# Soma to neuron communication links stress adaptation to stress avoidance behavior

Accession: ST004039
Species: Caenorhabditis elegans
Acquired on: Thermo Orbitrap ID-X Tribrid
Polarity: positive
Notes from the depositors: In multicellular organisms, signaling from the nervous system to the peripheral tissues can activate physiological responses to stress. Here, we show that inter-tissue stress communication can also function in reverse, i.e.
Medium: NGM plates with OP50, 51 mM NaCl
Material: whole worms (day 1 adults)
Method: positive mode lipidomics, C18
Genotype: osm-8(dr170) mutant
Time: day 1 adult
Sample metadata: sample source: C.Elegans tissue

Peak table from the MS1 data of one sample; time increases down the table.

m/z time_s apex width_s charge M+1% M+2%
1488.099 873 2.3e5 6 1 78 -
300.180 873 2.2e5 61 - - -
760.585 873 2.1e5 9 1 41 -
274.165 873 2.0e5 228 - - -
344.207 873 2.0e5 245 - - -
378.248 873 1.8e5 23 - - -
494.296 873 1.8e5 23 - - -
330.191 873 1.6e5 271 - - -
424.254 873 1.6e5 21 - - -
520.312 873 1.4e5 21 - - -
482.296 873 1.4e5 20 - - -
339.141 873 1.1e5 20 - - -
362.217 874 7.7e5 288 1 19 -
406.243 874 5.7e5 23 - - -
376.233 874 4.2e5 24 1 20 -
350.217 874 4.2e5 24 1 19 -
380.228 874 3.4e5 23 - - -
392.228 874 3.3e5 309 - - -
332.207 874 3.1e5 23 - - -
849.602 874 2.9e5 8 1 68 -
478.301 874 2.5e5 23 - - -
790.639 874 1.9e5 9 - - -
330.227 874 1.8e5 23 - - -
294.191 874 1.7e5 23 - - -
894.660 874 1.6e5 6 1 56 -
358.222 874 1.6e5 24 - - -
379.216 874 1.4e5 58 - - -
311.185 874 1.3e5 193 - - -
297.242 874 1.2e5 228 - - -
426.270 874 1.1e5 20 - - -
449.294 874 1.1e5 20 - - -
405.267 874 1.1e5 21 - - -
315.180 874 1.0e5 21 - - -
433.254 874 1.0e5 18 - - -
508.311 874 9.9e4 21 - - -
788.580 876 7.2e5 8 1 50 12
784.621 876 7.1e5 9 1 58 13
763.584 876 5.4e5 8 1 36 -
390.248 876 4.7e5 24 1 19 -
754.535 876 4.7e5 9 1 39 -
408.259 876 4.5e5 23 - - -
420.259 876 4.2e5 24 - - -
339.289 876 3.8e5 9 1 21 -
1464.100 876 3.0e5 8 1 79 -
538.312 876 2.7e5 8 - - -
434.275 876 2.6e5 24 - - -
460.290 876 2.0e5 24 - - -
522.327 876 1.9e5 21 - - -
450.306 876 1.9e5 23 - - -
506.332 876 1.8e5 21 - - -
404.228 876 1.8e5 29 - - -
368.228 876 1.6e5 21 - - -
875.684 876 1.5e5 9 - - -
591.571 876 1.4e5 9 - - -
366.248 876 1.4e5 21 - - -
454.264 876 1.4e5 21 - - -
923.669 876 1.1e5 8 - - -
271.154 876 1.1e5 256 - - -
323.146 876 1.0e5 18 - - -
762.600 877 9.0e5 12 1 48 21
805.606 877 7.4e5 8 1 50 12
833.637 877 7.1e5 8 1 45 -
346.222 877 5.1e5 23 - - -
826.632 877 3.1e5 14 1 56 -
352.233 877 3.1e5 21 - - -
810.562 877 3.0e5 8 1 47 -
436.254 877 2.9e5 24 - - -
360.238 877 2.8e5 24 - - -
406.280 877 2.0e5 24 - - -
520.302 877 1.6e5 6 - - -
829.640 877 1.6e5 11 1 54 -
831.623 877 1.1e5 6 - - -
416.228 877 1.0e5 90 - - -
772.621 880 8.3e5 9 1 55 -
774.540 880 1.2e5 6 - - -
917.731 883 1.7e5 9 - - -
285.170 883 1.5e5 253 - - -
733.585 883 1.3e5 11 - - -
811.606 885 3.5e5 9 2 134 -
887.721 885 2.8e5 11 1 77 -
838.571 885 2.2e5 11 1 57 -
901.735 885 2.1e5 9 1 68 -
1211.409 885 1.8e5 6 2 153 -
832.654 886 3.8e5 9 - - -
796.582 886 3.1e5 14 1 38 20
782.570 886 2.2e5 15 1 58 -
823.100 886 2.0e5 9 - - -
684.556 886 1.2e5 12 1 57 -
746.606 888 1.6e5 18 - - -
904.600 888 1.4e5 12 - - -
690.543 889 4.2e5 9 1 42 -
742.574 889 2.4e5 9 1 42 -
269.139 889 1.1e5 167 - - -
658.598 891 7.1e5 8 1 40 -
497.456 891 5.9e5 6 1 37 -
542.514 891 4.5e5 6 - - -
511.508 891 2.8e5 8 - - -
514.483 891 2.8e5 8 - - -
512.503 891 2.7e5 14 1 40 -
663.553 891 2.4e5 6 - - -
257.138 891 1.4e5 241 - - -
955.695 891 1.3e5 8 - - -
519.438 891 1.3e5 6 - - -
584.561 891 1.1e5 6 - - -
838.630 891 9.6e4 9 - - -
686.629 892 4.2e5 8 1 42 -
770.605 892 1.4e5 9 1 60 -
738.540 892 1.3e5 9 - - -
409.263 892 9.7e4 116 - - -
764.557 894 6.4e5 8 1 53 -
706.538 894 2.2e5 8 1 49 -
290.196 894 2.0e5 210 - - -
466.461 894 2.0e5 6 - - -
762.567 894 1.7e5 6 - - -
655.550 896 5.1e5 8 1 40 -
756.671 896 4.3e5 8 1 55 -
766.574 896 1.9e5 9 1 62 -
714.624 896 1.6e5 6 - - -
448.254 896 1.6e5 236 - - -
676.527 896 1.5e5 8 - - -
835.653 897 6.2e5 8 1 41 -
807.622 897 5.7e5 9 1 47 -
483.477 897 5.0e5 8 - - -
698.593 897 3.9e5 8 - - -
754.536 897 3.2e5 12 1 51 -
812.577 897 2.9e5 9 1 54 -
796.621 897 2.3e5 9 1 61 -
728.639 897 2.3e5 8 - - -
388.233 897 2.1e5 247 - - -
522.327 897 2.0e5 27 - - -
809.648 897 1.6e5 6 - - -
877.700 897 1.5e5 9 - - -
1464.101 897 1.3e5 6 - - -
390.212 897 1.3e5 225 - - -
407.247 897 1.3e5 216 - - -
778.595 899 8.6e5 8 1 52 -
762.600 899 7.8e5 9 1 42 10
422.399 899 6.4e5 8 1 28 -
537.535 899 5.2e5 9 1 36 -
582.593 899 3.7e5 9 1 50 -
302.196 899 2.8e5 210 - - -
348.238 899 2.7e5 120 - - -
787.665 899 2.2e5 8 - - -
595.588 899 1.6e5 8 - - -
624.640 899 1.5e5 8 - - -
787.632 899 1.3e5 9 - - -
408.259 900 4.4e5 30 - - -
789.619 900 3.8e5 23 - - -
750.540 900 2.0e5 12 - - -
850.632 900 1.8e5 8 - - -
366.248 900 1.5e5 27 - - -
297.170 900 1.2e5 190 - - -
510.291 900 1.0e5 55 - - -
634.540 902 3.1e5 9 1 41 -
740.559 902 2.9e5 20 1 61 -
325.201 902 1.5e5 207 - - -
332.243 902 1.5e5 210 - - -
347.226 902 1.0e5 148 - - -
781.619 903 2.1e5 11 1 51 -
792.551 903 1.8e5 8 1 52 -
272.149 903 1.2e5 271 - - -
786.600 905 6.3e5 9 1 47 -
646.540 905 5.8e5 11 1 40 -
721.507 905 3.6e5 53 - - -
764.575 905 2.2e5 15 - - -
492.280 905 1.5e5 203 - - -
674.571 905 1.3e5 9 - - -
776.556 905 1.0e5 6 - - -
663.453 906 9.1e5 9 - - -
708.511 906 6.0e5 29 1 50 16
750.558 906 5.3e5 26 1 54 -
848.613 906 2.1e5 8 1 55 -
596.525 906 1.6e5 8 - - -
810.636 906 1.3e5 8 - - -
651.496 906 1.3e5 9 - - -
665.460 906 1.2e5 14 - - -
837.617 906 9.7e4 18 - - -
724.524 906 9.6e4 6 - - -
793.670 908 1.7e5 6 - - -
774.540 909 2.9e5 8 - - -
314.196 909 1.1e5 122 - - -
720.554 911 6.9e5 12 1 47 11
838.632 911 1.9e5 8 1 47 -
674.629 912 4.3e5 8 1 45 -
525.560 912 2.6e5 8 - - -
782.570 912 1.8e5 8 1 64 -
679.584 912 1.6e5 6 - - -
764.556 912 1.4e5 6 - - -
678.543 914 1.8e5 6 - - -
793.631 914 1.8e5 9 - - -
794.608 914 1.1e5 12 1 61 -
744.554 915 7.8e5 8 1 45 -
766.575 915 2.3e5 11 1 49 -
830.672 915 1.6e5 9 - - -
660.556 917 5.3e5 9 1 40 -
684.203 917 4.5e5 8 1 69 40
780.551 917 4.3e5 9 1 50 -
872.684 917 3.1e5 9 1 51 -
847.700 917 2.3e5 8 1 52 -
836.613 917 1.9e5 9 - - -
